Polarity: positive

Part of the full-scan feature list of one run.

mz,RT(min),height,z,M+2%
703.642,16.72,2.9e1,-,-
631.542,16.73,4.1e1,-,-
682.573,16.73,2.9e1,-,-
752.656,16.73,2.1e1,-,-
777.683,16.73,1.0e1,-,-
621.561,16.73,5.7e1,-,-
588.511,16.73,4.7e1,-,-
600.501,16.73,4.1e1,-,-
586.491,16.73,3.0e1,-,-
535.467,16.73,2.6e1,-,-
197.973,16.73,1.2e1,-,-
660.600,16.74,6.2e1,-,-
591.518,16.74,4.1e1,-,-
716.654,16.74,2.8e1,-,-
430.891,16.74,2.3e1,-,-
711.608,16.74,2.1e1,-,-
103.961,16.74,1.5e1,-,-
630.552,16.75,5.8e1,-,-
526.504,16.75,4.0e1,-,-
534.475,16.75,3.4e1,-,-
399.284,16.75,1.2e1,-,-
554.527,16.76,5.8e1,-,-
662.619,16.76,5.7e1,-,-
602.527,16.76,5.2e1,-,-
645.565,16.76,4.2e1,-,-
551.501,16.76,3.6e1,-,-
642.545,16.76,3.2e1,-,-
124.095,16.76,1.0e1,-,-
672.583,16.77,4.9e1,-,-
617.528,16.77,4.3e1,-,-
524.478,16.77,4.3e1,-,-
643.532,16.77,3.8e1,-,-
665.621,16.77,3.6e1,-,-
689.606,16.77,3.4e1,-,-
589.500,16.77,3.1e1,-,-
655.544,16.77,3.1e1,-,-
641.541,16.77,2.8e1,-,-
685.585,16.77,2.3e1,-,-
466.403,16.77,1.1e1,-,-
660.587,16.78,6.4e1,-,-
560.477,16.78,3.6e1,-,-
561.473,16.78,3.3e1,-,-
537.485,16.78,3.0e1,-,-
496.461,16.78,2.1e1,-,-
516.414,16.78,1.7e1,-,-
821.508,16.78,1.6e1,-,-
217.106,16.78,1.4e1,-,-
476.383,16.78,1.2e1,-,-
577.504,16.79,4.5e1,-,-
574.496,16.79,4.2e1,-,-
633.561,16.79,5.2e1,-,-
619.550,16.79,5.1e1,-,-
706.646,16.79,4.7e1,-,-
536.481,16.79,4.6e1,-,-
704.648,16.79,4.3e1,-,-
702.626,16.79,4.2e1,-,-
508.462,16.79,2.3e1,-,-
712.643,16.79,2.1e1,-,-
236.974,16.79,1.7e1,-,-
414.254,16.80,6.3e1,-,-
581.536,16.80,4.9e1,-,-
542.086,16.80,4.6e1,-,-
215.119,16.80,3.2e1,-,-
701.616,16.80,2.7e1,-,-
419.310,16.80,2.2e1,-,-
739.636,16.80,2.1e1,-,-
250.177,16.80,1.4e1,-,-
538.137,16.81,6.2e1,-,-
550.498,16.81,5.4e1,-,-
656.562,16.81,4.5e1,-,-
182.189,16.81,3.3e1,-,-
584.457,16.81,2.3e1,-,-
658.576,16.82,6.3e1,-,-
680.638,16.82,5.8e1,-,-
616.536,16.83,5.5e1,-,-
602.517,16.83,4.7e1,-,-
560.487,16.83,3.7e1,-,-
544.439,16.83,1.6e1,-,-
635.587,16.84,5.7e1,-,-
565.522,16.84,4.5e1,-,-
567.530,16.84,3.9e1,-,-
675.603,16.84,3.8e1,-,-
627.523,16.84,3.8e1,-,-
714.634,16.84,3.1e1,-,-
542.536,16.84,2.1e1,-,-
511.477,16.84,1.6e1,-,-
619.544,16.84,5.9e1,-,-
562.493,16.84,5.7e1,-,-
690.633,16.84,5.0e1,-,-
611.587,16.84,3.7e1,-,-
687.599,16.84,3.0e1,-,-
498.473,16.84,2.7e1,-,-
776.685,16.84,2.3e1,-,-
173.086,16.84,8.1e0,-,-
700.619,16.85,5.1e1,-,-
748.658,16.85,3.3e1,-,-
569.551,16.85,3.0e1,-,-
504.411,16.85,2.0e1,-,-
124.089,16.85,9.1e0,-,-
688.610,16.86,5.0e1,-,-
575.484,16.86,3.4e1,-,-
732.662,16.86,3.4e1,-,-
639.623,16.86,2.5e1,-,-
570.551,16.86,2.5e1,-,-
699.604,16.86,2.3e1,-,-
494.446,16.86,2.1e1,-,-
725.639,16.86,1.6e1,-,-
500.481,16.86,1.5e1,-,-
136.029,16.86,1.3e1,-,-
644.554,16.87,5.4e1,-,-
567.517,16.87,4.2e1,-,-
522.474,16.87,3.6e1,-,-
666.627,16.88,5.9e1,-,-
226.949,16.88,5.7e1,-,-
609.563,16.88,4.9e1,-,-
677.623,16.88,3.7e1,-,-
543.422,16.88,2.4e1,-,-
517.404,16.88,1.9e1,-,-
638.605,16.89,6.1e1,-,-
674.607,16.89,5.8e1,-,-
265.957,16.89,5.7e1,-,-
657.555,16.89,3.3e1,-,-
736.651,16.89,3.2e1,-,-
496.461,16.89,2.9e1,-,-
740.629,16.89,2.4e1,-,-
103.961,16.89,1.5e1,-,-
105.960,16.89,9.1e0,-,-
495.450,16.90,1.8e1,-,-
541.529,16.90,1.8e1,-,-
576.507,16.90,6.4e1,-,-
631.552,16.90,4.6e1,-,-
684.585,16.90,4.3e1,-,-
512.493,16.90,3.9e1,-,-
575.503,16.90,3.2e1,-,-
430.899,16.90,2.5e1,-,-
111.026,16.90,1.1e1,-,-
472.470,16.90,1.0e1,-,-
498.886,16.90,1.0e1,-,-
636.598,16.91,6.5e1,-,-
635.582,16.91,6.5e1,-,-
603.527,16.91,5.0e1,-,-
628.529,16.91,4.7e1,-,-
671.571,16.91,4.1e1,-,-
584.565,16.91,3.4e1,-,-
585.471,16.91,2.1e1,-,-
527.509,16.91,1.7e1,-,-
554.525,16.92,5.8e1,1,-
704.647,16.92,4.1e1,-,-
540.505,16.92,4.1e1,-,-
641.556,16.92,3.7e1,-,-
669.573,16.92,3.0e1,-,-
584.582,16.92,2.9e1,-,-
647.578,16.93,5.3e1,-,-
589.506,16.93,4.7e1,-,-
565.503,16.93,4.1e1,-,-
273.163,16.93,4.1e1,-,-
633.581,16.93,3.6e1,-,-
705.639,16.93,3.0e1,-,-
717.660,16.93,2.5e1,-,-
547.463,16.93,2.4e1,-,-
541.518,16.93,2.3e1,-,-
525.476,16.93,2.0e1,-,-
519.436,16.93,2.0e1,-,-
678.627,16.94,6.2e1,-,-
646.594,16.94,5.5e1,-,-
630.548,16.94,5.0e1,-,-
591.520,16.94,4.8e1,-,-
508.454,16.94,2.9e1,-,-
304.964,16.94,2.6e1,-,-
509.452,16.94,2.3e1,-,-
103.967,16.94,2.0e1,-,-
588.515,16.95,4.8e1,-,-
744.649,16.95,2.9e1,-,-
666.621,16.95,6.0e1,-,-
690.633,16.95,5.8e1,-,-
638.617,16.95,5.8e1,-,-
562.510,16.95,5.0e1,-,-
573.459,16.95,3.2e1,-,-
732.686,16.95,2.4e1,-,-
520.460,16.95,2.2e1,-,-
528.512,16.95,2.2e1,-,-
186.149,16.95,1.9e1,-,-
625.593,16.96,3.5e1,-,-
510.468,16.96,2.9e1,-,-
655.559,16.96,2.3e1,-,-
217.100,16.96,1.8e1,-,-
752.656,16.96,1.6e1,-,-
656.571,16.97,3.7e1,-,-
720.681,16.97,2.7e1,-,-
755.565,16.97,9.7e0,-,-
642.550,16.98,3.7e1,-,-
144.989,16.99,5.2e1,-,-
681.551,16.99,2.5e1,-,-
571.442,16.99,2.1e1,-,-
697.598,17.00,5.8e1,-,-
975.479,17.00,4.2e1,-,-
1163.435,17.00,2.1e1,-,-
1127.389,17.00,2.0e1,-,-
697.614,17.01,4.8e1,-,-
601.504,17.01,2.9e1,-,-
1001.428,17.01,2.4e1,-,-
712.611,17.01,1.8e1,-,-
915.394,17.02,5.1e1,-,-
928.494,17.02,3.4e1,-,-
707.674,17.02,2.2e1,-,-
977.487,17.02,1.3e1,-,-
560.481,17.03,4.2e1,-,-
888.449,17.03,3.1e1,-,-
687.612,17.03,2.6e1,-,-
393.273,17.03,2.5e1,-,-
848.433,17.03,1.9e1,-,-
509.453,17.03,1.9e1,-,-
950.481,17.03,1.1e1,-,-
854.403,17.04,6.4e1,-,-
609.577,17.04,6.0e1,-,-
554.526,17.04,5.7e1,-,-
1066.476,17.04,4.6e1,1,-
821.481,17.04,2.7e1,-,-
694.623,17.05,5.8e1,-,-
637.599,17.05,4.9e1,-,-
553.525,17.05,4.3e1,-,-
542.531,17.05,2.5e1,-,-
907.424,17.05,2.1e1,-,-
868.392,17.05,1.3e1,-,-
661.592,17.06,5.6e1,-,-
588.507,17.06,5.0e1,-,-
670.563,17.06,4.3e1,-,-
673.592,17.06,4.2e1,-,-
587.491,17.06,3.9e1,-,-
967.449,17.06,2.4e1,-,-
828.353,17.06,1.5e1,-,-
147.933,17.06,9.1e0,-,-
702.633,17.06,6.1e1,1,-
732.667,17.06,5.0e1,-,-
273.164,17.06,4.9e1,-,-
657.557,17.06,4.5e1,-,-
539.504,17.06,3.7e1,-,-
1001.433,17.06,3.5e1,-,-
573.478,17.06,3.3e1,-,-
532.456,17.06,3.1e1,-,-
927.432,17.06,1.8e1,-,-
568.538,17.07,6.5e1,-,-
677.617,17.07,5.6e1,-,-
574.495,17.07,5.4e1,-,-
619.552,17.07,5.0e1,-,-
631.544,17.07,4.6e1,-,-
915.379,17.07,3.7e1,-,-
572.488,17.07,3.4e1,-,-
496.454,17.07,3.2e1,-,-
555.537,17.07,2.6e1,-,-
536.487,17.08,6.2e1,-,-
413.248,17.08,5.7e1,-,-
854.388,17.08,5.0e1,-,-
534.473,17.08,4.9e1,-,-
615.530,17.08,4.3e1,-,-
598.582,17.08,4.0e1,-,-
740.631,17.08,2.8e1,-,-
401.924,17.08,1.9e1,-,-
259.149,17.08,1.6e1,-,-
621.573,17.09,6.2e1,-,-
595.553,17.09,6.0e1,-,-
706.650,17.09,6.0e1,-,-
647.584,17.09,5.8e1,-,-
628.538,17.09,5.6e1,-,-
700.615,17.09,5.2e1,-,-
567.527,17.09,4.7e1,-,-
643.550,17.09,4.2e1,-,-
673.577,17.09,3.8e1,-,-
229.136,17.09,3.2e1,-,-
362.907,17.09,2.9e1,-,-
827.331,17.09,2.6e1,-,-
465.369,17.09,1.1e1,-,-
742.451,17.10,5.9e1,1,-
553.515,17.10,5.2e1,-,-
549.480,17.10,4.6e1,-,-
469.895,17.10,2.9e1,-,-
887.400,17.10,2.5e1,-,-
787.325,17.10,2.3e1,-,-
867.355,17.10,2.1e1,-,-
548.484,17.11,5.2e1,-,-
525.484,17.11,3.3e1,-,-
535.468,17.11,3.0e1,-,-
758.671,17.11,3.0e1,-,-
597.568,17.12,4.4e1,-,-
572.473,17.12,3.9e1,-,-
687.599,17.12,3.8e1,-,-
542.524,17.12,3.1e1,-,-
639.605,17.12,3.0e1,-,-
571.456,17.12,2.8e1,-,-
725.623,17.12,2.3e1,-,-
777.676,17.12,1.4e1,-,-
617.524,17.12,5.9e1,-,-
718.662,17.12,4.6e1,-,-
671.578,17.12,4.5e1,-,-
657.557,17.12,4.3e1,-,-
611.596,17.12,3.9e1,-,-
859.543,17.12,2.7e1,-,-
427.274,17.12,2.1e1,-,-
537.884,17.12,2.0e1,-,-
600.505,17.13,5.4e1,-,-
555.524,17.13,3.3e1,-,-
726.628,17.13,2.7e1,-,-
498.873,17.13,2.5e1,-,-
775.683,17.13,2.3e1,-,-
170.098,17.13,1.1e1,-,-
563.494,17.14,4.7e1,-,-
559.469,17.14,3.3e1,-,-
749.644,17.14,2.6e1,-,-
684.597,17.15,5.2e1,-,-
725.608,17.15,2.8e1,-,-
528.515,17.15,2.7e1,-,-
103.961,17.15,1.8e1,-,-
633.564,17.16,6.4e1,-,-
144.986,17.16,6.2e1,-,-
631.552,17.16,5.7e1,-,-
714.635,17.16,4.6e1,-,-
583.556,17.16,4.1e1,-,-
505.420,17.16,2.2e1,-,-
393.280,17.16,1.2e1,-,-
656.563,17.17,5.8e1,-,-
853.391,17.17,5.1e1,-,-
273.161,17.17,5.0e1,-,-
498.467,17.17,3.5e1,-,-
102.134,17.17,3.2e1,-,-
935.440,17.17,1.9e1,-,-
659.566,17.17,6.4e1,-,-
637.598,17.17,6.1e1,-,-
628.539,17.17,5.2e1,-,-
584.568,17.17,4.6e1,-,-
129.992,17.17,3.5e1,-,-
527.509,17.17,2.6e1,-,-
741.833,17.17,1.5e1,-,-
663.612,17.18,6.4e1,-,-
577.509,17.18,5.2e1,-,-
534.462,17.18,5.1e1,-,-
752.654,17.18,3.3e1,-,-
519.425,17.18,2.5e1,-,-
686.170,17.18,2.3e1,-,-
514.489,17.18,2.3e1,-,-
698.166,17.18,2.2e1,-,-
668.657,17.18,2.2e1,-,-
477.389,17.18,1.4e1,-,-
679.635,17.19,5.8e1,-,-
549.470,17.19,4.1e1,-,-
641.536,17.19,3.5e1,-,-
545.445,17.19,3.1e1,-,-
566.868,17.19,2.3e1,-,-
452.394,17.19,1.4e1,-,-
526.498,17.20,5.9e1,-,-
623.594,17.20,5.8e1,-,-
684.144,17.20,2.7e1,-,-
673.587,17.21,5.1e1,-,-
565.510,17.21,5.1e1,-,-
685.583,17.21,4.0e1,-,-
699.610,17.21,3.3e1,-,-
733.702,17.21,1.8e1,-,-
579.531,17.22,5.9e1,-,-
129.996,17.22,4.7e1,-,-
561.482,17.22,4.4e1,-,-
697.596,17.22,4.3e1,-,-
691.620,17.22,4.1e1,-,-
639.606,17.22,3.9e1,-,-
506.432,17.22,3.2e1,-,-
750.659,17.22,3.0e1,-,-
498.879,17.22,2.4e1,-,-
634.831,17.22,2.2e1,-,-
656.572,17.23,6.1e1,-,-
581.536,17.23,6.0e1,-,-
551.499,17.23,4.9e1,-,-
546.476,17.23,3.9e1,-,-
764.653,17.23,3.2e1,-,-
464.380,17.23,3.2e1,-,-
304.966,17.23,3.1e1,-,-
544.459,17.23,2.7e1,-,-
229.138,17.23,4.3e1,-,-
520.445,17.23,3.8e1,-,-
487.340,17.23,3.8e1,-,-
773.716,17.23,2.4e1,-,-
752.665,17.23,2.3e1,-,-
684.594,17.24,5.5e1,-,-
430.893,17.24,5.4e1,-,-
577.515,17.24,5.2e1,-,-
518.441,17.24,3.3e1,-,-
482.423,17.24,2.8e1,-,-
102.094,17.24,2.0e1,-,-
621.570,17.25,6.5e1,-,-
671.565,17.25,5.3e1,-,-
659.579,17.25,5.3e1,-,-
657.564,17.25,4.9e1,-,-
732.658,17.25,4.8e1,-,-
534.472,17.25,4.6e1,-,-
689.622,17.25,3.9e1,-,-
399.299,17.25,3.7e1,-,-
573.479,17.25,3.4e1,-,-
628.528,17.26,5.2e1,-,-
611.594,17.26,4.3e1,-,-
182.190,17.26,3.7e1,-,-
519.437,17.26,2.6e1,-,-
215.118,17.26,2.5e1,-,-
788.672,17.26,2.5e1,-,-
